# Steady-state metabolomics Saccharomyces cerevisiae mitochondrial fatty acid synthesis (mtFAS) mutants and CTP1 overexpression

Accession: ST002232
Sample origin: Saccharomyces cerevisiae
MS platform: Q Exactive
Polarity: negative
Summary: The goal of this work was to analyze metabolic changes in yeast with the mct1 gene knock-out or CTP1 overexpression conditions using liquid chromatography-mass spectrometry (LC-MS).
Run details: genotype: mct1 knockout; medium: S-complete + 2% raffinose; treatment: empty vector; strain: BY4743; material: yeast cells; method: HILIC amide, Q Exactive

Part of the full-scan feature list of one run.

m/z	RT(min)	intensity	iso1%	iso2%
114.020	7.01	2.4e6	-	-
91.030	7.01	2.4e6	-	-
169.098	7.01	2.3e6	-	-
132.094	7.01	2.2e6	-	-
116.929	7.03	1.1e7	-	-
153.031	7.03	1.1e7	-	-
135.030	7.03	1.1e7	-	-
114.020	7.03	6.4e6	-	-
126.020	7.03	3.3e6	-	-
98.025	7.03	3.0e6	-	-
105.020	7.03	2.3e6	-	-
96.009	7.03	2.2e6	-	-
203.083	7.03	1.6e7	-	-
131.085	7.03	5.2e6	9	-
82.030	7.03	2.1e6	-	-
146.083	7.04	8.3e6	-	-
128.072	7.04	7.3e6	-	-
83.025	7.04	6.5e6	-	-
109.041	7.04	6.4e6	-	-
91.030	7.04	4.8e6	-	-
162.077	7.04	4.8e6	-	-
90.010	7.04	4.7e6	-	-
134.036	7.04	3.9e6	-	-
122.036	7.04	3.9e6	-	-
145.052	7.04	3.5e6	-	-
148.052	7.04	3.1e6	-	-
92.026	7.04	3.1e6	-	-
120.057	7.04	3.0e6	-	-
118.042	7.04	2.9e6	-	-
93.010	7.04	2.9e6	-	-
188.093	7.04	2.9e6	-	-
124.016	7.04	2.9e6	-	-
107.037	7.04	2.8e6	-	-
120.021	7.04	2.8e6	-	-
171.067	7.04	2.7e6	-	-
144.067	7.04	2.6e6	-	-
124.052	7.04	2.5e6	-	-
108.021	7.04	2.2e6	-	-
163.063	7.04	2.2e6	-	-
136.052	7.04	2.2e6	-	-
99.020	7.04	2.1e6	-	-
317.101	7.06	5.3e6	-	-
283.164	7.06	4.6e6	-	-
360.107	7.06	4.5e6	-	-
363.107	7.06	4.4e6	-	-
453.191	7.06	3.9e6	-	-
299.138	7.06	3.7e6	-	-
319.097	7.06	2.1e6	-	-
135.030	7.07	1.3e7	-	-
130.083	7.07	1.3e7	-	-
155.010	7.07	9.4e6	-	-
248.077	7.07	8.6e6	-	-
132.868	7.07	6.6e6	-	-
287.052	7.07	5.6e6	-	-
134.865	7.07	4.5e6	-	-
99.926	7.07	4.4e6	-	-
116.921	7.07	4.2e6	-	-
197.093	7.07	3.8e6	-	-
114.020	7.07	3.5e6	-	-
117.929	7.07	3.1e6	-	-
126.020	7.07	2.9e6	-	-
183.041	7.07	2.7e6	-	-
105.020	7.07	2.2e6	-	-
130.084	7.08	1.2e7	-	-
209.950	7.08	6.2e6	-	-
194.906	7.08	5.9e6	-	-
131.095	7.08	5.1e6	-	-
188.093	7.08	4.6e6	-	-
377.123	7.08	4.4e6	-	-
130.081	7.08	4.2e6	-	-
315.050	7.08	4.1e6	-	-
256.951	7.08	4.1e6	-	-
247.093	7.08	2.5e6	-	-
228.960	7.08	2.4e6	-	-
213.013	7.08	2.2e6	-	-
98.025	7.08	2.4e6	-	-
134.048	7.08	2.1e6	-	-
106.041	7.08	1.0e7	-	-
107.037	7.08	2.8e6	-	-
109.041	7.08	2.5e6	-	-
83.025	7.08	2.1e6	-	-
203.083	7.10	1.0e7	-	-
136.892	7.10	7.5e6	-	-
135.895	7.10	3.0e6	-	-
116.929	7.13	6.5e6	-	-
111.020	7.13	6.4e6	-	-
157.026	7.13	5.7e6	-	-
113.036	7.13	5.6e6	-	-
115.921	7.13	4.0e6	-	-
129.039	7.13	3.6e6	-	-
128.040	7.13	3.2e6	-	-
158.082	7.14	1.2e7	8	-
106.041	7.14	1.0e7	5	2
109.041	7.14	3.6e6	-	-
83.025	7.14	2.5e6	-	-
134.895	7.16	9.1e6	-	-
175.061	7.16	5.9e6	8	-
157.026	7.16	4.4e6	-	-
227.961	7.16	3.8e6	-	-
133.051	7.16	2.2e6	7	4
98.025	7.16	2.1e6	5	-
116.929	7.16	5.5e6	-	-
203.083	7.16	5.4e6	-	-
282.084	7.17	9.7e6	9	-
130.083	7.18	3.3e6	-	-
106.041	7.18	3.1e6	-	-
90.010	7.22	2.3e6	-	-
106.041	7.22	1.3e7	5	-
83.025	7.22	4.7e6	-	-
109.041	7.22	3.4e6	4	-
91.030	7.22	2.6e6	-	-
122.036	7.22	2.3e6	-	-
134.895	7.23	1.2e7	-	-
367.105	7.23	1.1e7	-	-
116.929	7.23	1.0e7	-	-
282.084	7.23	1.0e7	8	1
175.061	7.23	7.2e6	-	-
113.036	7.23	7.1e6	-	-
136.892	7.23	4.3e6	-	-
308.099	7.23	3.7e6	-	-
199.038	7.23	3.2e6	-	-
203.083	7.23	3.1e6	-	-
366.109	7.23	2.9e6	-	-
157.026	7.23	2.9e6	-	-
188.093	7.23	2.7e6	-	-
111.020	7.23	2.3e6	-	-
179.056	7.23	2.1e6	-	-
113.036	7.25	4.0e6	-	-
308.099	7.27	1.7e7	12	-
179.056	7.27	1.4e7	6	-
157.026	7.27	1.3e7	-	-
89.025	7.27	1.1e7	-	-
175.061	7.27	8.3e6	-	-
227.961	7.27	8.0e6	-	-
217.030	7.27	6.2e6	-	-
116.929	7.27	6.0e6	-	-
113.025	7.27	5.9e6	-	-
71.014	7.27	5.1e6	-	-
111.020	7.27	4.8e6	-	-
136.892	7.27	3.6e6	-	-
278.981	7.27	3.4e6	11	-
85.004	7.27	3.3e6	-	-
161.046	7.27	3.1e6	-	-
143.035	7.27	3.1e6	-	-
197.093	7.27	2.8e6	-	-
101.025	7.27	2.7e6	-	-
310.151	7.27	2.4e6	-	-
203.083	7.27	2.2e6	-	-
133.051	7.27	2.2e6	-	-
155.010	7.27	2.1e6	-	-
106.041	7.27	9.1e6	4	-
83.025	7.27	3.9e6	-	-
122.036	7.27	2.9e6	-	-
90.010	7.27	2.8e6	-	-
109.041	7.27	2.5e6	-	-
93.010	7.27	2.4e6	9	27
120.021	7.27	2.2e6	-	-
134.036	7.27	2.1e6	-	-
158.082	7.29	6.1e6	11	-
89.025	7.29	1.5e7	-	-
134.895	7.29	1.5e7	-	-
116.929	7.29	8.3e6	-	-
113.025	7.29	7.5e6	-	-
175.061	7.29	7.5e6	8	-
71.014	7.29	7.5e6	-	-
111.020	7.29	6.6e6	-	-
130.083	7.29	5.0e6	-	-
136.892	7.29	4.4e6	-	-
197.093	7.29	4.4e6	11	-
143.035	7.29	4.0e6	-	-
101.025	7.29	3.8e6	-	-
161.046	7.29	3.7e6	-	-
135.030	7.29	3.0e6	-	-
155.010	7.29	2.7e6	-	-
134.865	7.29	2.6e6	-	-
133.051	7.29	2.5e6	-	-
309.102	7.29	2.5e6	-	-
85.030	7.29	2.4e6	-	-
310.151	7.29	2.4e6	-	-
227.961	7.30	1.2e7	-	-
367.105	7.30	9.7e6	13	-
278.981	7.30	4.2e6	-	-
209.950	7.30	3.3e6	-	-
366.109	7.30	2.7e6	-	-
242.960	7.30	2.5e6	-	-
83.025	7.31	2.1e6	-	-
89.025	7.32	1.2e7	-	-
71.014	7.32	7.1e6	-	-
111.020	7.32	4.5e6	-	-
143.035	7.32	4.1e6	-	-
87.009	7.32	2.4e6	-	-
116.929	7.33	5.1e6	-	-
282.084	7.33	3.9e6	-	-
90.010	7.34	2.8e6	-	-
219.078	7.35	6.2e6	-	-
71.014	7.36	1.1e7	4	-
113.025	7.36	9.7e6	-	-
134.895	7.36	9.0e6	-	-
106.041	7.36	8.8e6	-	-
217.030	7.36	7.4e6	-	-
111.020	7.36	6.9e6	-	-
175.061	7.36	6.1e6	-	-
197.093	7.36	5.9e6	11	-
101.025	7.36	5.0e6	-	-
85.030	7.36	3.4e6	-	-
136.892	7.36	3.0e6	-	-
119.035	7.36	2.8e6	-	-
132.868	7.36	2.7e6	-	-
135.030	7.36	2.4e6	-	-
155.010	7.36	2.4e6	-	-
114.020	7.36	2.2e6	-	-
87.009	7.37	3.4e6	-	-
310.151	7.37	2.6e6	-	-
279.060	7.38	3.2e6	8	-
227.961	7.39	1.6e7	-	-
367.105	7.39	1.3e7	12	3
116.929	7.39	1.2e7	-	-
278.981	7.39	8.8e6	10	3
209.950	7.39	4.9e6	-	-
242.960	7.39	4.2e6	-	-
366.109	7.39	3.4e6	-	-
188.093	7.39	2.5e6	-	-
248.077	7.39	2.2e6	-	-
113.025	7.40	1.0e7	-	-
71.014	7.40	9.9e6	-	-
143.035	7.40	5.0e6	-	-
101.025	7.40	4.0e6	-	-
85.030	7.40	3.6e6	-	-
87.009	7.40	3.4e6	-	-
90.010	7.41	2.5e6	-	-
106.041	7.42	1.5e7	6	1
83.025	7.42	3.6e6	-	-
109.041	7.42	3.0e6	-	-
113.025	7.43	1.4e7	5	2
71.014	7.43	1.4e7	3	-
94.981	7.43	1.3e7	-	-
215.033	7.43	1.2e7	-	-
328.107	7.43	8.2e6	-	-
161.046	7.43	6.6e6	7	-
101.025	7.43	6.0e6	-	-
143.035	7.43	5.7e6	-	-
85.030	7.43	5.1e6	-	-
87.009	7.43	5.1e6	4	-
217.030	7.43	4.0e6	-	-
119.035	7.43	3.6e6	-	-
131.035	7.43	2.7e6	-	-
98.025	7.43	2.4e6	-	-
75.009	7.43	2.5e6	-	-
164.039	7.43	2.2e6	16	-
89.025	7.46	6.8e6	-	-
113.036	7.46	6.3e6	-	-
116.929	7.46	3.8e6	-	-
94.981	7.47	1.5e7	-	-
113.025	7.47	1.5e7	-	-
179.056	7.47	1.3e7	7	-
71.014	7.47	1.3e7	4	-
215.033	7.47	8.5e6	7	31
157.026	7.47	7.4e6	5	-
87.009	7.47	6.2e6	3	-
85.030	7.47	4.9e6	-	-
106.041	7.47	4.6e6	5	-
149.047	7.47	2.4e6	8	-
79.957	7.49	2.2e6	-	-
164.039	7.49	3.3e6	8	4
130.092	7.49	3.4e6	4	-
219.077	7.49	2.1e6	-	-
199.038	7.50	1.6e7	5	-
89.025	7.50	1.4e7	-	-
328.107	7.50	9.8e6	-	-
279.060	7.50	5.2e6	10	-
366.109	7.50	2.1e6	-	-
106.041	7.51	5.5e6	-	-
117.020	7.51	4.9e6	-	-
75.009	7.51	4.9e6	-	-
83.025	7.51	3.2e6	-	-
177.041	7.51	2.6e6	-	-
73.029	7.51	2.3e6	-	-
85.004	7.51	2.3e6	-	-
99.009	7.51	2.3e6	-	-
109.041	7.51	2.1e6	-	-
101.025	7.52	1.5e7	-	-
143.035	7.52	1.3e7	5	-
278.981	7.52	1.3e7	-	-
157.026	7.52	1.2e7	-	-
161.046	7.52	1.2e7	6	-
116.929	7.52	1.2e7	-	-
111.020	7.52	9.5e6	-	-
113.036	7.52	8.9e6	-	-
85.030	7.52	8.3e6	7	-
119.035	7.52	6.8e6	-	-
132.868	7.52	5.2e6	-	-
242.960	7.52	4.8e6	-	-
96.960	7.52	4.3e6	-	-
209.950	7.52	4.0e6	-	-
175.061	7.52	4.0e6	-	-
100.934	7.52	3.9e6	-	-
135.030	7.52	3.8e6	-	-
115.921	7.52	3.5e6	-	-
100.041	7.52	3.3e6	-	-
98.025	7.52	3.1e6	-	-
155.010	7.52	3.0e6	-	-
134.865	7.52	2.9e6	-	-
119.976	7.52	2.8e6	-	-
126.020	7.52	2.7e6	-	-
135.971	7.52	2.2e6	-	-
333.006	7.52	2.2e6	-	-
96.977	7.52	2.2e6	-	-
188.093	7.52	2.1e6	-	-
125.025	7.52	2.1e6	-	-
367.105	7.53	8.7e6	13	-
87.009	7.53	7.6e6	-	-
248.077	7.53	3.0e6	8	-
106.041	7.53	3.7e6	-	-
79.957	7.53	2.4e6	-	-
101.025	7.55	1.5e7	-	-
143.035	7.55	1.2e7	-	-
215.033	7.55	1.0e7	-	-
87.009	7.55	8.4e6	-	-
85.030	7.55	7.4e6	-	-
106.041	7.55	5.8e6	-	-
111.020	7.55	4.3e6	-	-
95.014	7.55	3.0e6	-	-
75.009	7.55	2.8e6	-	-
100.041	7.55	2.2e6	-	-
164.039	7.56	3.2e6	-	-
101.025	7.57	1.5e7	4	-
143.035	7.57	1.1e7	7	-
87.009	7.57	8.6e6	-	-
85.030	7.57	6.9e6	-	-
131.035	7.57	4.1e6	-	-
98.025	7.57	2.8e6	-	-
95.014	7.57	2.7e6	-	-
106.041	7.57	2.5e6	-	-
79.957	7.57	4.6e6	-	-
111.020	7.57	4.4e6	4	-
115.921	7.57	4.1e6	-	-
157.026	7.57	2.7e6	-	-
82.030	7.57	2.7e6	-	-
279.060	7.58	8.3e6	-	-
113.036	7.58	6.2e6	-	-
129.033	7.58	4.9e6	-	-
119.035	7.58	4.8e6	-	-
188.093	7.58	3.7e6	-	-
295.033	7.58	3.1e6	-	-
328.107	7.58	1.7e7	-	-
248.077	7.58	1.3e7	-	-
215.033	7.58	1.2e7	-	-
366.109	7.58	1.2e7	-	-
161.046	7.58	1.0e7	7	-
129.043	7.58	7.4e6	-	-
96.960	7.58	5.4e6	-	-
401.075	7.58	4.9e6	10	-
217.030	7.58	4.7e6	-	-
130.092	7.58	4.2e6	-	-
126.020	7.58	3.6e6	-	-
153.067	7.58	3.3e6	-	-
175.061	7.58	3.3e6	-	-
135.971	7.58	2.7e6	-	-
94.984	7.58	2.6e6	-	-
177.041	7.59	2.3e6	-	-
308.099	7.62	1.5e7	12	-
94.981	7.62	5.9e6	-	-
367.105	7.62	3.5e6	-	-
116.929	7.62	2.7e6	-	-
143.035	7.63	1.4e7	6	-
179.056	7.63	1.3e7	7	-
87.009	7.63	1.1e7	2	-
161.046	7.63	1.1e7	7	1
85.030	7.63	1.0e7	4	-
116.929	7.63	7.8e6	-	-
217.030	7.63	6.4e6	-	-
131.035	7.63	5.7e6	6	-
227.961	7.63	5.5e6	-	-
75.009	7.63	4.2e6	-	-
95.014	7.63	4.2e6	5	-
328.107	7.63	3.9e6	-	-
367.105	7.63	3.6e6	15	-
98.025	7.63	3.6e6	-	-
96.960	7.63	3.0e6	-	-
126.020	7.63	2.9e6	-	-
99.009	7.63	2.8e6	-	-
119.035	7.63	2.5e6	4	16
125.025	7.63	2.4e6	-	-
144.030	7.63	2.4e6	-	-
117.020	7.63	2.3e6	-	-
73.029	7.63	2.2e6	-	-
72.993	7.63	2.2e6	-	-
129.033	7.63	2.2e6	-	-
106.041	7.63	2.1e6	-	-
193.035	7.63	2.1e6	-	-
157.026	7.63	2.1e6	-	-
101.025	7.66	1.6e7	4	-
94.981	7.66	1.3e7	-	-
143.035	7.66	1.1e7	6	-
87.009	7.66	9.7e6	3	-
116.929	7.66	8.1e6	-	-
85.030	7.66	7.9e6	5	-
111.020	7.66	4.9e6	-	-
227.961	7.66	4.0e6	-	-
131.035	7.66	3.8e6	-	-
